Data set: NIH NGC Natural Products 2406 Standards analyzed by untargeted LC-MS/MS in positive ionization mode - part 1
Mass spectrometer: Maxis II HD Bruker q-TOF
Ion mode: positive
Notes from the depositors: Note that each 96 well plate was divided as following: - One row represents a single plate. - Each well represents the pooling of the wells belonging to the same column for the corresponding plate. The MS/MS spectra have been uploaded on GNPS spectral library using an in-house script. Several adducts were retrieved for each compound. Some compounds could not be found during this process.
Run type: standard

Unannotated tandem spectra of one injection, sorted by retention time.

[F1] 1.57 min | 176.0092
very strong at m/z 95.010.
strong at m/z 104.014,125.011.
medium at m/z 78.980,79.020,85.999,86.992,87.005,108.995,116.007,146.011,146.099,154.955,156.985.
weak at m/z 80.020.

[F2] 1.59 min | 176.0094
very strong at m/z 95.010,104.014.
medium at m/z 86.003,86.992,94.989,105.013,109.987,116.010,125.009,146.007.
weak at m/z 99.126.

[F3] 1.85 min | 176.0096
very strong at m/z 95.009.
strong at m/z 86.005.
medium at m/z 76.998,86.994,95.049,104.011,105.004,107.010,108.997,116.006,125.006,146.008.

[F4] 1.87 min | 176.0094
very strong at m/z 86.003,95.008.
strong at m/z 104.015.
medium at m/z 76.999,88.004,96.006,100.980,102.954,116.009,117.976,125.011,126.001,130.068.

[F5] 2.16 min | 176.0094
very strong at m/z 85.999,86.995,95.008,95.996,104.016,116.006.
strong at m/z 125.010.
medium at m/z 76.998,77.988,79.022,86.122,97.005,104.996,107.991,108.014,109.991,127.006,146.014.

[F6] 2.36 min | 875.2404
very strong at m/z 269.081.
strong at m/z 283.061.
medium at m/z 270.085,284.063,431.134,445.113.
weak at m/z 253.050.

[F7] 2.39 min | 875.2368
very strong at m/z 269.081.
strong at m/z 283.061.
medium at m/z 270.086,284.065,431.131,445.110.
weak at m/z 432.134.

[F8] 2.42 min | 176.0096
very strong at m/z 95.009,116.006.
strong at m/z 86.002,104.013.
medium at m/z 76.997,79.024,86.973,95.994,100.018,103.994,125.010,152.951,170.997.
weak at m/z 138.975.

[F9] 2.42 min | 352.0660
very strong at m/z 181.034.
strong at m/z 202.030,211.037.
medium at m/z 182.038,190.037,244.046,269.081,341.033,343.044.
weak at m/z 169.034,181.091,199.040,232.030,233.260,235.049,319.019.

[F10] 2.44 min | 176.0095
very strong at m/z 95.008,104.014,116.006.
strong at m/z 86.002,125.013.
medium at m/z 76.997,116.132,117.002,126.009,137.005,138.973,146.007.

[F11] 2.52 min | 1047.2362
very strong at m/z 269.082,283.060.
strong at m/z 517.135.
medium at m/z 270.085,284.064,531.116.
weak at m/z 518.140,532.110.

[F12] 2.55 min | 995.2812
very strong at m/z 269.081.
strong at m/z 517.137.
medium at m/z 270.085,518.138.

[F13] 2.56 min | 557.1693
very strong at m/z 121.065,123.045,163.041,243.102,271.096,317.105.
strong at m/z 135.044,139.040,151.039,299.089.
medium at m/z 95.049,122.069,137.062,212.082,228.086,233.033,243.070,244.107,256.068,257.087,272.102,300.099,318.107.
weak at m/z 79.014,111.045,124.050,140.047,153.073,181.054,189.783,195.090,227.071,274.067,287.093,292.111,386.074.

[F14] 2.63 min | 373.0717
very strong at m/z 181.034.
medium at m/z 79.023,109.034,117.066,121.027,137.094,142.997,146.983,163.019,172.030,173.019,182.039,185.006,190.044,202.028,210.036,230.008,232.043,237.030,259.134,269.084,270.086,274.037,327.198,361.058,367.046.
weak at m/z 212.050,324.066,328.019,330.046.

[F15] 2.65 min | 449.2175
very strong at m/z 317.140.
strong at m/z 257.116,271.097,345.135,403.215.
medium at m/z 155.086,159.081,187.071,201.094,202.098,215.105,229.090,285.110,303.127,313.109,318.142,346.128,363.148,404.215,431.212,449.219.
weak at m/z 137.061,147.046,158.073,186.067,197.096,213.091,216.113,258.092,258.121,357.167.

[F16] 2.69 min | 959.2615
very strong at m/z 269.082.
strong at m/z 283.060.
medium at m/z 473.147,487.125.
weak at m/z 270.087,284.065.

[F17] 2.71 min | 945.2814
very strong at m/z 269.081.
medium at m/z 270.085,473.144.

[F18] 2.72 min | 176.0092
very strong at m/z 95.010,104.013,116.005.
strong at m/z 86.004,87.999,125.012,146.006.
medium at m/z 77.976,78.986,86.993,91.979,107.020,116.997.

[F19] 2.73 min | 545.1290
very strong at m/z 283.061.
medium at m/z 225.056,253.052,284.065,545.127.

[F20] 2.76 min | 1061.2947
very strong at m/z 269.082.
medium at m/z 270.082,531.150.
weak at m/z 271.084.

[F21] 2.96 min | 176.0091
very strong at m/z 95.008.
strong at m/z 86.003,104.013.
medium at m/z 77.989,86.991,87.999,95.040,97.006,97.994,103.996,116.003,118.000,119.888,129.006,137.005,146.007.
weak at m/z 102.953.

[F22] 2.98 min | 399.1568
very strong at m/z 253.064,295.074.
strong at m/z 267.079,313.086.
medium at m/z 85.067,128.060,129.069,143.084,157.064,158.072,171.082,185.058,193.041,195.020,199.077,200.084,201.089,221.035,231.105,232.109,237.029,251.053,254.076,263.047,268.081,281.049,296.078,314.089.
weak at m/z 115.054,122.099,155.057,203.108,222.041,235.052,267.035,298.061.

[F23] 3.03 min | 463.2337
very strong at m/z 331.156.
strong at m/z 285.112,332.160,359.154,360.151,377.161.
medium at m/z 85.065,155.089,158.075,197.101,198.092,201.090,216.106,226.097,229.086,229.124,244.112,253.086,257.122,271.135,273.112,286.119,299.129,301.108,315.125,317.141,327.122,345.134,378.163,417.230,463.234.
weak at m/z 142.078,153.072,292.092,316.133,362.161.

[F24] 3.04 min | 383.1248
very strong at m/z 249.032,263.051,291.045.
strong at m/z 227.072,292.053,293.040,309.055.
medium at m/z 94.042,98.040,105.045,117.035,127.000,134.979,155.056,158.071,167.055,168.055,170.072,181.002,184.047,185.059,186.067,196.022,199.078,209.003,214.061,219.024,219.099,222.045,228.074,234.057,252.064,256.074,258.139,310.121,365.101.

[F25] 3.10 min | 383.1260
very strong at m/z 249.032,291.042.
strong at m/z 185.059.
medium at m/z 79.022,117.032,128.063,141.074,158.076,161.010,161.135,171.084,172.061,183.077,184.071,188.062,195.002,209.057,211.079,220.035,221.032,223.024,227.064,239.024,245.025,248.998,250.039,253.021,262.034,263.047,292.038,309.047,319.112,333.203,348.197,365.116,366.117.

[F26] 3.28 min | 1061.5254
very strong at m/z 369.169.
strong at m/z 135.043,209.118.
medium at m/z 179.106,347.182,361.166,370.171,685.304.
weak at m/z 201.098,257.109,259.094,273.093,407.144,504.732,535.714,686.325,715.339,715.384.

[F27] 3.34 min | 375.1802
very strong at m/z 209.120.
strong at m/z 178.101,194.094,210.124.
medium at m/z 94.042,104.062,121.063,128.883,133.004,135.080,136.046,151.077,153.059,162.070,163.073,167.055,168.078,171.006,179.064,180.077,181.082,195.102,250.062,301.124,323.127.
weak at m/z 135.115,137.052,147.081,177.088,197.127,210.993,239.075,241.082,251.105,297.146,299.198.

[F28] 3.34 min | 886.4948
very strong at m/z 181.087,249.149.
strong at m/z 235.134,417.230.
medium at m/z 182.090,209.116,218.126,250.154,418.234,452.265.
weak at m/z 194.094,453.191.

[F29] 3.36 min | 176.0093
very strong at m/z 95.010.
strong at m/z 104.014,116.006.
medium at m/z 86.002,86.994,87.997,96.000,118.001,125.010,134.015,137.905.
weak at m/z 118.948.

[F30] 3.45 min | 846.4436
very strong at m/z 119.086,135.081,415.211.
strong at m/z 416.214.
medium at m/z 105.070,111.044,120.088,129.056,133.065,281.138,385.167,417.215,432.236.
weak at m/z 85.030,87.045,107.086,136.082,236.081,258.069,265.112,282.162,488.669,529.729.
